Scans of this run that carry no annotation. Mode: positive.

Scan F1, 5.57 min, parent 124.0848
mz = { 83.0622,84.9570,107.0620,124.0877 };
intensity = { 38,35,54,1000 };

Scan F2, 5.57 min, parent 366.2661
mz = { 80.9479,117.0835,124.0048,160.0049,165.0588,208.9383,266.2759,290.8702,348.2606,366.2713 };
intensity = { 154,164,338,144,184,189,199,159,990,1000 };

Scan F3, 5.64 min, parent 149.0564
mz = { 78.0426,105.0339,107.9441,108.0892 };
intensity = { 91,1000,86,172 };

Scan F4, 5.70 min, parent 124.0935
mz = { 90.9466,102.0243 };
intensity = { 840,1000 };

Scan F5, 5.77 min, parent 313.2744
mz = { 105.0344,149.0592,150.0620,163.1512,199.1483,230.1371,252.0608,290.1530,293.2239,301.1909 };
intensity = { 122,1000,61,32,29,37,28,31,33,28 };

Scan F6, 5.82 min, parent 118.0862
mz = { 100.1144,118.0862 };
intensity = { 28,1000 };

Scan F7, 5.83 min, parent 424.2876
mz = { 93.0683,99.0807,150.0876,180.9823,199.0678,252.2707,253.2712,270.2851,285.2429,381.2317 };
intensity = { 177,203,219,307,214,1000,484,203,172,177 };

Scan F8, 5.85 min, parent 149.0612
mz = { 102.0897,105.0322,110.0838,122.0179,149.0600 };
intensity = { 52,368,65,52,1000 };

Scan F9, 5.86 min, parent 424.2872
mz = { 161.1373,162.9739,199.0040,207.1775,252.2647,261.8355,270.2780,279.2383,296.2970,424.2897 };
intensity = { 125,103,100,140,255,118,165,100,103,1000 };

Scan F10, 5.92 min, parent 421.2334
mz = { 89.0632,146.9800,221.0596,252.2808,321.1477,383.2258,390.2751,400.7032,402.3442,421.2338 };
intensity = { 54,119,144,59,193,57,57,54,62,1000 };

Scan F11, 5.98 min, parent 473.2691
mz = { 120.9682,195.0041,205.1259,313.2758,415.2248,433.2335,434.2369,454.0938,470.3817,473.2624 };
intensity = { 129,111,74,520,164,1000,100,120,74,109 };

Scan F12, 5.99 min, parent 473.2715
mz = { 113.0001,120.9680,136.9262,146.0025,164.0091,195.0039,313.2762,415.2229,433.2332,434.2372 };
intensity = { 55,185,59,72,77,98,565,148,1000,92 };

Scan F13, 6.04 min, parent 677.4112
mz = { 243.0963,326.9705,337.0997,365.1382,366.1409,371.3870,573.3629,640.3528,675.2239,677.4115 };
intensity = { 89,77,261,1000,423,80,82,77,100,783 };

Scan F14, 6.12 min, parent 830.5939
mz = { 282.2798,313.2769,314.2776,315.2751,436.2810,454.2947,455.2991,456.3072,457.2543,515.3178 };
intensity = { 51,397,86,47,98,1000,159,59,112,55 };

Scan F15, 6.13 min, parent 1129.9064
mz = { 149.1332,163.1478,195.1405,323.2758,341.2846,359.2953,360.3001,735.5950,753.6057,754.6077 };
intensity = { 60,48,64,49,132,1000,265,65,338,153 };

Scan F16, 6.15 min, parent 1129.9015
mz = { 135.1196,183.1410,341.2894,359.2512,359.2945,360.2981,494.8244,699.5274,753.6074,754.6022 };
intensity = { 100,98,107,143,1000,257,98,96,185,131 };

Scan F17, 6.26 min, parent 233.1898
mz = { 83.9755,84.0807,133.0644,167.0471,188.9106,197.1132,207.1088,209.0661,217.1617,233.1923 };
intensity = { 75,69,64,69,80,64,80,66,144,1000 };

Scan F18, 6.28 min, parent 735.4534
mz = { 125.0047,184.0746,211.0835,254.0645,322.1632,455.3043,641.2307,689.4843,733.4618,735.4565 };
intensity = { 116,286,108,96,89,126,94,96,113,1000 };

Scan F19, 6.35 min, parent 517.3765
mz = { 184.0694,215.9953,221.1296,345.2374,355.2592,367.1857,451.7490,459.1336,488.1703,517.3721 };
intensity = { 79,62,73,70,66,66,62,75,62,1000 };

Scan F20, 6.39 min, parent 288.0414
mz = { 182.0381,184.0765,205.0042,225.0392,232.0139,252.0662,260.0083,261.0132,262.0048,288.0414 };
intensity = { 19,15,23,20,39,32,68,17,17,1000 };

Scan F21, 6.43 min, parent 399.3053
mz = { 133.9717,153.1278,175.1166,180.1062,186.8733,230.0370,239.0926,295.9682,299.2523,356.2276 };
intensity = { 658,1000,790,684,632,658,684,763,658,632 };

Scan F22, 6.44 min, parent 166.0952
mz = { 83.0655,84.9588,102.9508,102.9713,123.1016,124.0889,125.0906,143.9953,149.0893 };
intensity = { 40,121,35,48,71,1000,77,39,44 };

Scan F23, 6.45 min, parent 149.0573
mz = { 77.0382,80.0585,105.0366,134.0499,149.0613 };
intensity = { 61,64,385,70,1000 };

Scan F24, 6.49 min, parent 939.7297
mz = { 343.2244,344.2279,345.2295,636.4662,637.4614,641.4752,642.4790 };
intensity = { 1000,160,28,27,23,210,90 };

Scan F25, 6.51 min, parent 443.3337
mz = { 104.0445,149.0627,165.0909,229.0517,255.1837,319.1695,355.2029,388.1779,441.2952,443.3347 };
intensity = { 69,93,161,122,69,95,80,64,80,1000 };

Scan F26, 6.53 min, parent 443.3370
mz = { 109.1006,149.0591,165.0959,166.0994,259.0144,297.0522,354.2002,410.3095,441.3171,443.3376 };
intensity = { 39,45,141,37,47,141,51,37,45,1000 };

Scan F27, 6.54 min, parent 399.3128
mz = { 100.1155,145.0516,149.0946,218.0438,249.2452,338.2193,361.3563,373.7180,397.2489,399.3093 };
intensity = { 39,28,150,28,41,32,32,33,29,1000 };

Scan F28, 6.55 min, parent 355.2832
mz = { 85.0998,149.1376,187.0059,197.9846,215.1730,240.0027,247.1713,275.1998,338.3546,355.2787 };
intensity = { 63,76,68,65,70,70,116,61,65,1000 };

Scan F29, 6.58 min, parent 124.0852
mz = { 83.0594,97.0753,113.9619,124.0877 };
intensity = { 41,23,17,1000 };

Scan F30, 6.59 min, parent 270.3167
mz = { 85.1005,111.1176,135.0011,228.2351,230.1403,255.0867,270.3186 };
intensity = { 68,50,48,28,103,31,1000 };

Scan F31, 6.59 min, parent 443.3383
mz = { 166.0994,229.0487,317.2020,357.1250,401.2155,417.0638,440.3101,441.2516,441.3009,443.3376 };
intensity = { 44,41,42,38,41,36,40,40,41,1000 };

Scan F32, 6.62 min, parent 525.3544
mz = { 117.0922,133.1088,135.0824,163.0750,237.1656,274.1358,378.2676,455.4140,522.3549,525.3544 };
intensity = { 206,106,133,100,100,106,136,94,133,1000 };

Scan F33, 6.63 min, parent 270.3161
mz = { 83.0593,116.0673,124.0868,148.0863,149.1339,154.9810,161.1149,230.1413,241.1345,270.3184 };
intensity = { 52,55,53,57,57,67,78,80,53,1000 };

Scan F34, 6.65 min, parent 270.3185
mz = { 85.1026,113.1327,127.0818,133.0685,162.0231,181.0866,230.1444,245.1402,251.1907,255.1250 };
intensity = { 923,975,872,821,949,923,1000,975,795,744 };

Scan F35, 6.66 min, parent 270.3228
mz = { 83.0876,138.0958,168.9944,185.0116,191.0231,191.1069,222.0586,230.1477,243.1241,259.9382 };
intensity = { 674,674,535,628,558,628,535,1000,744,558 };

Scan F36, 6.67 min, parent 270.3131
mz = { 80.9496,83.0866,100.1136,127.1534,136.9324,209.9792,230.1438,241.0948,254.1060,270.3160 };
intensity = { 40,45,43,38,53,38,99,58,40,1000 };

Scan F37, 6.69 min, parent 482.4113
mz = { 283.1768,284.1883,337.1069,339.2972,341.3051,465.3955,479.2627,480.3146,480.3623,482.4145 };
intensity = { 1000,130,425,251,251,160,130,437,133,395 };

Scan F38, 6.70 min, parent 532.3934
mz = { 82.9438,120.9612,164.0118,182.0263,296.2751,339.2926,358.9955,476.1933,476.3885,532.3955 };
intensity = { 97,91,337,106,97,97,94,91,100,1000 };

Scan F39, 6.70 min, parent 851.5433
mz = { 87.0437,268.2128,377.1914,515.2422,575.9305,724.9623,805.5337,806.5352,849.5568,851.5422 };
intensity = { 187,87,92,77,74,79,108,103,113,1000 };

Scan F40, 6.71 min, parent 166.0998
mz = { 84.9608,124.0866,125.0897,148.0947,150.0682,151.0103,151.1007,166.0981 };
intensity = { 152,679,64,66,64,53,72,1000 };

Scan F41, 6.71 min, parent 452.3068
mz = { 224.0059,245.2049,280.3015,282.2767,313.2039,313.2734,314.2797,396.2347,435.2522,441.7317 };
intensity = { 106,125,106,128,125,1000,237,109,112,106 };

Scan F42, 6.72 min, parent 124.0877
mz = { 123.0914,124.0411,124.0869,124.3098 };
intensity = { 188,50,1000,35 };

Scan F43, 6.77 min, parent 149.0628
mz = { 105.0292,129.0125,132.0576,149.0604 };
intensity = { 145,63,46,1000 };

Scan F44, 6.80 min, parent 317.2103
mz = { 105.0346,107.0419,149.0327,149.0603,150.0640,187.0040,194.0956,223.0926,263.2451,299.2383 };
intensity = { 94,50,72,1000,174,52,50,47,54,52 };

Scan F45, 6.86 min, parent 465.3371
mz = { 85.0295,89.0599,142.0271,189.1282,209.1606,310.3102,395.2187,418.2280,463.2541,465.3321 };
intensity = { 84,100,91,84,103,119,107,138,131,1000 };

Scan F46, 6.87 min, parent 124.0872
mz = { 123.0692,123.0923,124.0408,124.0644,124.0880 };
intensity = { 19,133,16,49,1000 };

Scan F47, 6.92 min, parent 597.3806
mz = { 123.0496,180.1088,205.1357,330.1576,337.1040,345.1851,470.2673,471.2808,595.2829,595.3532 };
intensity = { 151,148,102,102,153,344,309,247,161,1000 };

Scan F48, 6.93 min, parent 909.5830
mz = { 204.0714,353.1790,413.3971,650.6667,863.5709,864.5870,905.6331,906.6429,907.6127,909.5834 };
intensity = { 77,77,111,90,259,114,246,79,119,1000 };

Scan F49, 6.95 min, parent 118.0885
mz = { 101.1137,118.0875 };
intensity = { 45,1000 };

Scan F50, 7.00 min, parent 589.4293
mz = { 233.1506,277.9628,293.2672,331.0737,337.1149,343.1695,421.2190,465.2312,586.4540,589.4338 };
intensity = { 93,96,103,96,132,96,113,93,125,1000 };

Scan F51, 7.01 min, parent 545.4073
mz = { 84.0795,194.2014,217.0503,278.9839,337.1051,350.1884,431.1044,489.3322,543.2934,545.4008 };
intensity = { 77,77,80,83,105,97,80,102,160,1000 };

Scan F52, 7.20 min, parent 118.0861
mz = { 76.9344,94.9444,118.0880 };
intensity = { 41,51,1000 };

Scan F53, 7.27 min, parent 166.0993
mz = { 81.0422,84.0475,107.0599,124.0887,125.0880,138.0470,166.0996 };
intensity = { 55,122,53,826,59,38,1000 };

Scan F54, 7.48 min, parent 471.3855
mz = { 137.0503,139.0805,165.1328,270.2059,299.2615,300.2634,321.2870,330.1271,401.1443,469.3209 };
intensity = { 301,301,312,366,1000,387,312,387,323,366 };

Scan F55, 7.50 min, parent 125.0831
mz = { 81.0689,83.0606,84.0444,84.9600,125.0860 };
intensity = { 151,297,373,249,1000 };

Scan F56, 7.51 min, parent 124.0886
mz = { 83.0607,84.0450,84.0595,89.9372,124.0874 };
intensity = { 17,11,12,16,1000 };

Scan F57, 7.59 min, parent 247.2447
mz = { 124.0681,124.0894,125.9604,148.0864,149.1244,163.1462,165.1127,203.1328,206.0105,221.1402 };
intensity = { 59,1000,47,66,54,50,59,61,54,71 };

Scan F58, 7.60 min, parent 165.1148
mz = { 124.0878,125.0894,148.0880,152.0980,165.1166 };
intensity = { 1000,155,165,58,390 };

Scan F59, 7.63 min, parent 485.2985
mz = { 81.0672,313.2796,313.3663,314.2753,337.1157,339.2261,347.1530,449.2747,483.2492,483.3737 };
intensity = { 54,1000,77,109,77,66,75,56,56,156 };

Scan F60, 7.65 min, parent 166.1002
mz = { 81.0422,83.0611,84.0462,109.0746,124.0882,125.0746,148.0863,149.0767,150.0661,166.1012 };
intensity = { 32,65,68,34,705,63,90,101,88,1000 };

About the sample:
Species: Homo sapiens
Instrument: impact
Preparation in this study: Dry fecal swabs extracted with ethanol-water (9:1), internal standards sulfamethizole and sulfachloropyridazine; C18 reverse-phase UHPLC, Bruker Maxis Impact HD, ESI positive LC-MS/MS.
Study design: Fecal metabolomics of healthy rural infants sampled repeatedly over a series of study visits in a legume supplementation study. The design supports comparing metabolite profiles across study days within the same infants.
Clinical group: healthy
Method: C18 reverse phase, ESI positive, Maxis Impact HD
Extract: ethanol-water (9:1)
Time: day 6
Material: feces
Data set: Malawi Legume Study
